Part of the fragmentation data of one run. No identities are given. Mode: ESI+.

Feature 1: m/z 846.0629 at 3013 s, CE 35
367.109	100
696.521	54
764.799	39
727.400	29
826.917	23

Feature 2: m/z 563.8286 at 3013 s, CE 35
472.845	100
273.217	75
491.394	64
476.663	27
308.074	20

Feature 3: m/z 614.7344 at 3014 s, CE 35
555.444	100
568.173	79
587.496	77
596.927	52
253.183	44
510.994	40
609.891	34
568.826	32
595.866	21
517.083	18
600.134	15
573.336	14
469.382	11
560.039	10
471.389	10
580.256	8
574.033	6
425.227	6

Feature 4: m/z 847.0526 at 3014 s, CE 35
829.043	100
418.604	93
529.694	56

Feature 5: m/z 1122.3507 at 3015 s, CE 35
990.127	100
991.063	28
576.201	14
890.051	13
879.230	8
857.789	7
778.282	5
765.894	4
449.294	3

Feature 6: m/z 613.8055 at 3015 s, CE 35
582.543	100
595.036	61
426.456	31
528.314	28
557.691	20
515.194	16
579.086	15
459.214	15
555.446	11
599.495	11
230.904	9
571.732	8
572.428	8

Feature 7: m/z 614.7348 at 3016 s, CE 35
578.031	100
555.246	88
567.996	69
588.960	60
597.194	49
596.067	38
569.082	35
344.230	32
515.099	26
401.228	21
578.847	21
573.058	15
571.318	12
580.466	12
484.978	10
521.802	9

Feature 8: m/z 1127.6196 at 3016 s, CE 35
420.934	100

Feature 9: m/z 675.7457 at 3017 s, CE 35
552.492	100
666.020	80
656.929	79
627.686	58
667.524	46
652.390	39
619.039	35
648.716	34
639.408	34
577.509	30
658.531	27
483.015	25
212.800	14
633.859	8
645.763	7

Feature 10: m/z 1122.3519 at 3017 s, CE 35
990.055	100
878.099	44
991.240	42
890.114	39
779.163	22
767.152	18
778.149	17
1103.213	10
857.918	7
891.253	6
658.352	5
789.793	2
870.276	2

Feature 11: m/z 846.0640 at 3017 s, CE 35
776.905	100
799.127	45
827.760	38
760.214	32
725.247	24
543.223	19
829.834	16

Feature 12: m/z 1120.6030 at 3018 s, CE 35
990.447	100
1115.948	43
1083.902	34
1089.917	18
726.130	16
1076.796	16
1075.228	9
877.966	7
305.682	5
411.998	3
960.728	3

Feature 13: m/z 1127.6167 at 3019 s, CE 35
1097.406	100
461.022	42
1110.396	15
770.344	12
1090.969	11

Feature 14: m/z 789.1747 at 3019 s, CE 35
772.027	100
468.898	62
600.762	60
715.778	58
752.877	52
669.854	30
759.600	25
697.066	20
718.186	15

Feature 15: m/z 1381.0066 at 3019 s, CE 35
1049.109	100
881.957	75

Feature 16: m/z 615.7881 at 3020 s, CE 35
597.217	100
598.322	71
355.320	53
561.413	34
554.044	31
341.311	31
607.952	29
456.931	25
513.612	13
549.122	12

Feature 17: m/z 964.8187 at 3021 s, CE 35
669.400	100
947.159	65
612.015	34
822.018	34
910.084	32
527.049	18

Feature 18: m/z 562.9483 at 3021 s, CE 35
219.012	100
499.283	62
527.201	41
544.603	33
518.319	18
462.892	18

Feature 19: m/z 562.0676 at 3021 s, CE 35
498.312	100
543.525	93
423.456	81
355.036	77
516.278	69
411.234	65
514.901	60
369.068	50
544.558	48
472.244	47
500.077	35
359.428	31
525.996	29
427.476	23
545.227	22
446.100	22
518.294	17
520.625	9
262.718	9

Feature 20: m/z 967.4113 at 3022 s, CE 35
768.564	100
949.360	67
918.615	32
840.010	23
922.906	13
813.836	11
848.851	8
948.707	7

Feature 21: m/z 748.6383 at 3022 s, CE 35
730.836	100
643.135	41
731.822	35
738.842	18
703.185	12
599.910	10
733.380	8

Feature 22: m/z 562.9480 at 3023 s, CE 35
544.268	100
517.601	75
431.107	68
419.079	63
521.632	54
553.994	39
306.270	39
423.032	36
516.121	27
545.018	23
424.179	23
435.206	21
558.485	15
177.040	12

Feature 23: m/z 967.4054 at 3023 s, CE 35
871.662	100
828.789	88
922.453	74
949.052	24

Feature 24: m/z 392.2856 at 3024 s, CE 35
280.115	100
261.189	64
374.839	50
148.885	45
351.066	25
311.164	17

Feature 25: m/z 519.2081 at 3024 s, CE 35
498.519	100
482.892	77
271.043	77
298.951	44
460.732	33
502.965	32
425.173	29
168.938	28
243.236	27
348.219	27
280.968	23
447.531	16
500.704	13
477.888	9

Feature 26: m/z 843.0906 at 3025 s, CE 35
824.674	100
807.427	50
567.851	37
592.572	34
773.893	26
700.636	25
453.892	23
571.345	18
753.868	6
257.979	4

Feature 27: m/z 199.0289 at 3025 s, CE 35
157.922	100
181.090	81
155.861	20
81.007	16
96.991	16
96.135	15
69.933	14
141.835	14
155.010	12
95.090	8
141.087	6
163.000	5

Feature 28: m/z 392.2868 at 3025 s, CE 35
148.981	100
150.023	60
280.044	58
279.047	42
166.804	37
260.266	32
343.156	32
346.028	16
167.965	15
122.953	15
179.076	12
325.166	11
292.183	11
347.257	10
139.093	10
276.060	9
261.032	9
363.254	7
323.043	7
141.104	6
175.014	6
127.159	6
215.190	5
304.052	5
328.870	5
262.927	5
366.884	4
361.068	4

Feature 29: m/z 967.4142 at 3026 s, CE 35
913.144	100
925.449	67
548.382	41
716.429	35
928.795	33

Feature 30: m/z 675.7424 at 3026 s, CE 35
646.373	100
412.214	19
249.059	12
508.282	10
294.347	5

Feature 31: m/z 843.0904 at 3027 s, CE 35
824.279	100
832.059	80
825.679	73
774.650	63
747.267	35
765.575	33
838.787	29
728.742	25
743.972	25
586.362	23
797.380	20
817.773	12
808.548	6

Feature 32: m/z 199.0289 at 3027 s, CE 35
157.930	100
181.085	54
96.967	19
163.122	19
94.959	18
82.930	15
152.976	14
120.944	11
128.160	9
171.221	9
129.051	7
85.021	6
68.977	5
122.133	4
69.999	4
80.884	3
134.951	3
100.052	3
117.143	3
110.936	2

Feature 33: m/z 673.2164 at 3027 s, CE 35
629.112	100
654.860	73
627.097	63
517.327	49
182.890	39
316.766	32

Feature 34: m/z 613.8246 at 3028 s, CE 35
595.229	100
437.309	43
590.400	11
596.455	7

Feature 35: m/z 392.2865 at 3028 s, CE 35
279.780	100
374.400	62
357.168	56
343.233	54
150.054	49
375.218	38
166.970	34
148.891	33
163.017	28
298.254	14
123.961	13
251.085	13
329.334	12
159.056	9
214.966	9
220.824	8
259.955	7
254.125	7
169.172	7
213.166	4
175.030	3

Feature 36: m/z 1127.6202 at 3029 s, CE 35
763.677	100
600.548	100
544.771	34
1085.169	22
875.941	16
925.200	14
468.389	13

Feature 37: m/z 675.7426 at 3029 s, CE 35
628.744	100
476.277	32
554.548	28
196.157	24
471.765	24
525.003	22
568.242	12

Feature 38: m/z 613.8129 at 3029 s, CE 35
595.082	100
578.083	65
605.857	55
565.449	33

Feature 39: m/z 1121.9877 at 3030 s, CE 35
990.073	100
792.148	18
836.163	15

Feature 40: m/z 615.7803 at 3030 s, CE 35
597.102	100
580.446	26
591.857	18
422.330	14
467.304	13
442.907	13
607.242	13
389.107	12
450.034	9
496.970	9
216.021	6
557.117	5
558.880	5
458.680	4
570.029	4

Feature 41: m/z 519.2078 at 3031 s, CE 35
423.936	100
403.417	62
500.823	44
298.983	30
481.011	30
445.015	30
455.440	26
190.904	26
359.140	25
438.820	15
346.273	10
436.988	10
375.428	9
502.096	8
281.149	6
350.900	6

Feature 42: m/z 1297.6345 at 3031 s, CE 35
1274.942	100

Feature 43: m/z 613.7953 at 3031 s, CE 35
541.799	100
413.512	92
547.473	65
172.348	45

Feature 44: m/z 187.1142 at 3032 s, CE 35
168.924	100
109.015	20
145.847	9
145.008	4
173.196	4
169.936	2

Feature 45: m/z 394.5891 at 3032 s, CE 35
377.272	100
353.214	40
331.229	26
281.028	21
376.312	20
203.211	18
149.094	17
360.338	15
339.972	15
373.811	12
367.988	11
176.021	9
316.237	9
341.205	9
282.022	8
154.838	7
338.924	7
266.199	7
205.078	7
272.922	6
317.292	6
157.025	6
238.197	6
321.849	5
296.927	5
334.176	4
275.136	3
344.739	3

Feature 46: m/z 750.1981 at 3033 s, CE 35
723.534	100
706.333	77
714.447	69
292.159	34
589.563	31
436.058	14

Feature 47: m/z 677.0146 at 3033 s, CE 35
440.385	100
631.269	63
531.210	44
596.908	36
624.246	28
615.275	21

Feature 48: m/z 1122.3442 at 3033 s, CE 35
990.078	100
890.132	38
878.110	32
779.137	20
991.183	13
767.239	13
666.007	12
757.999	11
870.198	8
1090.229	7
871.443	6
778.087	6
970.128	5
776.102	4
321.729	4
879.270	3
554.354	3

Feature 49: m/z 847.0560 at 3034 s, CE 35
768.104	100
497.998	54
814.889	32
845.025	17
608.539	10

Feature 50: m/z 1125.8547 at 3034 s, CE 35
1098.525	100
1105.566	60
1107.381	53
946.435	32
1081.472	28
1014.149	21
1089.097	10
992.814	9

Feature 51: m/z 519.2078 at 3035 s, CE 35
501.138	100
473.405	77
497.722	10
477.919	10
348.952	10
416.696	10
494.865	9
290.037	9
383.111	9
491.129	8

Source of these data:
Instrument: LTQ-FT (Thermo Fisher Scientific)
Sample: a blank or control run
Project: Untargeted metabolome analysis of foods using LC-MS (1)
